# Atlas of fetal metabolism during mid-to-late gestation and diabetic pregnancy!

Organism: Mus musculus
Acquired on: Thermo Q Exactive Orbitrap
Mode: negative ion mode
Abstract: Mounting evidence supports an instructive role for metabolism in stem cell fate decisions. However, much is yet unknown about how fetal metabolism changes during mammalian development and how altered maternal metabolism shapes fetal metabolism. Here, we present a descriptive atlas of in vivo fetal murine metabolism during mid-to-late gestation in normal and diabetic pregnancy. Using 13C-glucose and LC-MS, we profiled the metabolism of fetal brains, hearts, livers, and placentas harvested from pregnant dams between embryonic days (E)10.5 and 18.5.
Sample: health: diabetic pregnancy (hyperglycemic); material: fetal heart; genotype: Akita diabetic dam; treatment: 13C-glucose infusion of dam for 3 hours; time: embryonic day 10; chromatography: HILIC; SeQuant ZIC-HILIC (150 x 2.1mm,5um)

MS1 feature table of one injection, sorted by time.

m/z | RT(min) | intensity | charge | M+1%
547.281 | 1.51 | 5.0e7 | 1 | 32
297.152 | 1.51 | 1.8e7 | 1 | 17
269.248 | 1.51 | 1.3e7 | 1 | 17
255.221 | 1.51 | 8.6e6 | 1 | 19
265.147 | 1.51 | 7.2e6 | 1 | 13
255.191 | 1.51 | 5.7e6 | - | -
293.179 | 1.51 | 4.7e6 | 1 | 18
255.123 | 1.51 | 4.0e6 | 1 | 19
255.259 | 1.51 | 3.4e6 | - | -
483.274 | 1.51 | 3.3e6 | 1 | 35
275.168 | 1.51 | 3.1e6 | - | -
255.289 | 1.51 | 3.0e6 | - | -
309.173 | 1.51 | 2.9e6 | 1 | 17
255.178 | 1.51 | 2.8e6 | 1 | 17
303.199 | 1.51 | 2.7e6 | 1 | 19
335.186 | 1.51 | 2.4e6 | 1 | 21
321.210 | 1.51 | 2.3e6 | - | -
255.344 | 1.51 | 2.2e6 | - | -
337.310 | 1.51 | 2.0e6 | 1 | 28
357.300 | 1.51 | 1.8e6 | - | -
256.279 | 1.51 | 1.8e6 | - | -
255.254 | 1.51 | 1.6e6 | 3 | 32
326.269 | 1.51 | 1.5e6 | - | -
323.168 | 1.51 | 1.5e6 | - | -
485.244 | 1.51 | 1.5e6 | - | -
227.110 | 1.51 | 1.4e6 | - | -
255.338 | 1.51 | 1.1e6 | - | -
295.263 | 1.51 | 1.0e6 | - | -
227.224 | 1.51 | 9.6e5 | - | -
339.289 | 1.51 | 9.5e5 | - | -
309.279 | 1.51 | 8.9e5 | - | -
431.337 | 1.51 | 8.6e5 | - | -
309.152 | 1.51 | 8.3e5 | - | -
227.248 | 1.51 | 7.8e5 | - | -
70.816 | 1.51 | 7.4e5 | - | -
583.358 | 1.51 | 7.3e5 | - | -
286.214 | 1.51 | 7.2e5 | - | -
510.284 | 1.51 | 6.5e5 | - | -
255.557 | 1.51 | 6.4e5 | - | -
425.256 | 1.51 | 5.8e5 | - | -
